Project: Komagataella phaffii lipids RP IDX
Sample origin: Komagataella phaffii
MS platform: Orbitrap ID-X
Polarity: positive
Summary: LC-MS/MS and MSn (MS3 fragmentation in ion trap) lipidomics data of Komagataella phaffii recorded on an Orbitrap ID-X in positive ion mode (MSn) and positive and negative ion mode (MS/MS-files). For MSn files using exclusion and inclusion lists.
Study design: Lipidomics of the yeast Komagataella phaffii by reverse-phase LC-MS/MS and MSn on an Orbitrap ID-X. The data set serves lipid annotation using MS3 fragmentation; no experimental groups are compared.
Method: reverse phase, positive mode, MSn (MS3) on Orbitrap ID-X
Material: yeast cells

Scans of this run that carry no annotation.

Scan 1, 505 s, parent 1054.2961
782.420/1000 355.110/525 503.357/235 471.032/200 464.669/197 856.576/193 224.942/181 437.410/179 710.710/149 696.856/148 284.865/144 850.547/138 428.973/136 670.498/127 239.171/126 345.075/121 221.282/118 281.202/115

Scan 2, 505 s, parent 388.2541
129.008/1000 371.290/618 147.057/484 111.142/324 259.214/231 133.154/147 89.035/142 283.105/132 70.981/129 195.101/97 242.104/75 272.937/63 124.120/59 250.930/58 160.920/57 159.057/54 130.015/49 327.362/44

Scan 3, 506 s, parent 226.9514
91.016/1000 158.828/150 84.916/149 125.912/89 143.943/44 191.176/39

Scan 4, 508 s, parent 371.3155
129.099/1000 111.023/551 147.072/531 101.070/364 285.044/197 70.986/80 259.139/66 354.885/64 268.056/48 158.877/46 355.193/34 233.037/31

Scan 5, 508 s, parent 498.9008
226.934/1000 158.963/315 91.041/123 294.882/118 298.253/89 362.798/84 270.250/64 273.246/38 105.079/37

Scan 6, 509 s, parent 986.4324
782.539/1000 850.472/126 783.414/106 782.144/77 782.960/65 439.291/41

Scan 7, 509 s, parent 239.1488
239.150/1000 89.017/657 133.033/403 73.011/228 179.220/123 123.053/91 119.036/76 151.174/69 180.139/58 163.119/54 73.875/52

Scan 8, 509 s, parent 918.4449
782.469/1000 850.457/120 393.909/48 142.027/38 327.710/38 168.932/35 152.128/33

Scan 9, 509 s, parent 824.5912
184.102/1000 780.601/922 782.508/101 781.517/92 455.228/83 779.520/74 781.112/72 597.409/72 472.816/47 170.013/44 546.171/34 415.009/33

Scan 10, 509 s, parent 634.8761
226.971/1000 363.064/229 431.062/197 295.329/84 90.955/72 423.674/65 278.175/61 499.380/56 294.964/51 384.745/44 158.956/43 235.004/34

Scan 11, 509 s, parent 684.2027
429.136/1000 359.043/758 355.114/454 340.939/225 294.939/182 227.221/179 221.116/160 225.141/149 649.194/133 353.087/107 429.941/92 325.027/87 400.928/83 341.686/80 239.050/75 575.313/71 342.968/69 91.051/66

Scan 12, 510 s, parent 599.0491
81.086/1000 95.058/673 109.105/484 107.015/439 121.062/386 78.908/291 91.113/258 135.148/182 133.124/170 83.059/159 119.083/144 97.114/142 105.133/141 96.060/120 162.016/118 80.026/96 134.084/75 150.146/69

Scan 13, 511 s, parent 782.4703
504.265/1000 439.256/430 739.527/427 502.277/283 437.263/204 505.230/123 323.222/120 740.468/82 461.231/72 738.604/70 482.306/52 440.222/40 459.223/36 503.274/33

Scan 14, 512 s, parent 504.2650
167.955/1000 461.188/669 226.075/463 124.933/368 462.220/95 198.939/71 182.800/53 461.773/47 168.821/38

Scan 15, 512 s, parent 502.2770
167.938/1000 459.191/689 226.007/401 124.974/153 182.992/103 168.799/58 162.899/53 460.288/42 198.822/40 110.954/32

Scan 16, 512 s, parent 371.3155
129.032/1000 111.060/833 147.003/423 71.032/198 101.030/196 354.936/110 82.984/53 189.008/41 247.165/33 285.181/31

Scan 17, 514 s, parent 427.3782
203.078/1000 185.009/220 139.101/181 147.006/86 315.287/83 269.077/63 222.893/53 84.985/53 111.016/43 288.934/41 232.950/33

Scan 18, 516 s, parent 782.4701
184.030/1000 185.091/380 185.980/147 739.429/70 504.312/51 439.270/42 437.333/38 597.428/35 502.366/34

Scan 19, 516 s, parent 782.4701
504.314/1000 739.496/464 439.261/432 502.272/378 437.216/289 505.259/120 323.216/116 461.165/78 459.158/71 740.479/68 738.618/61 482.359/57 325.281/38 440.222/36 503.483/32

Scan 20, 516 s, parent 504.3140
167.896/1000 461.193/640 225.964/526 124.953/255 461.554/78 462.048/52 182.977/32

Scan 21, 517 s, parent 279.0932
251.048/1000 148.950/976 223.077/941 219.083/813 195.107/358 233.989/136 167.086/133 233.056/123 165.185/119 261.256/105 238.173/64 87.057/63 143.135/60 194.097/48 210.935/47 80.971/46 210.100/45 237.274/43

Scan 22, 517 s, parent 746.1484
561.496/1000 298.982/702 489.014/692 223.007/513 297.198/371 419.124/305 415.012/253 280.957/250 344.963/230 474.792/129 418.693/123 489.777/112 623.020/109 415.463/96 355.125/90 359.392/78 432.908/68 709.833/66

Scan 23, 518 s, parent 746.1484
489.162/1000 561.452/982 415.066/845 729.054/773 431.166/516 433.241/438 711.185/315 507.062/311 280.998/305 639.262/282 609.660/240 677.930/233 561.930/203 638.829/203 504.998/151 264.975/143 503.176/130 296.922/127

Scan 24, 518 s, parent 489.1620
401.038/1000 401.877/233 402.681/174 72.979/132 149.119/100 185.811/57 420.079/55 399.013/53 401.495/52

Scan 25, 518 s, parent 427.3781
203.103/1000 185.173/361 71.045/122 139.085/110 128.882/82 315.241/82 111.086/81 84.986/52 122.031/52 301.910/32

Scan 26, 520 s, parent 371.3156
129.008/1000 147.049/403 111.004/344 101.093/266 70.984/105 285.063/99 241.151/74 268.265/59 83.019/42 336.147/39

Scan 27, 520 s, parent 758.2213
573.538/1000 281.051/494 429.177/281 503.161/238 340.968/122 414.970/81 621.810/80 355.067/74 249.123/71 690.689/56 574.281/53 264.890/47 498.780/42 712.098/39 324.994/36 345.054/31

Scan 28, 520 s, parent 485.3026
133.083/1000 104.948/540 121.094/416 287.038/414 164.810/366 259.320/360 306.155/289 149.088/272 468.156/270 280.876/267 445.699/224 174.847/208 227.136/197 360.882/180 206.030/173 425.506/171 224.142/151 276.887/123

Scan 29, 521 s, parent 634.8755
227.002/1000 430.838/157 362.985/123 91.097/105 294.984/104 431.229/60 351.227/45

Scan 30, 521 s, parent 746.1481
561.606/1000 415.008/559 489.048/438 729.190/348 431.150/181 639.190/147 609.929/120 728.619/115 711.167/115 281.035/93 433.167/76 355.088/66 623.078/63 620.895/63 729.619/60 723.716/52 699.653/50 504.216/50
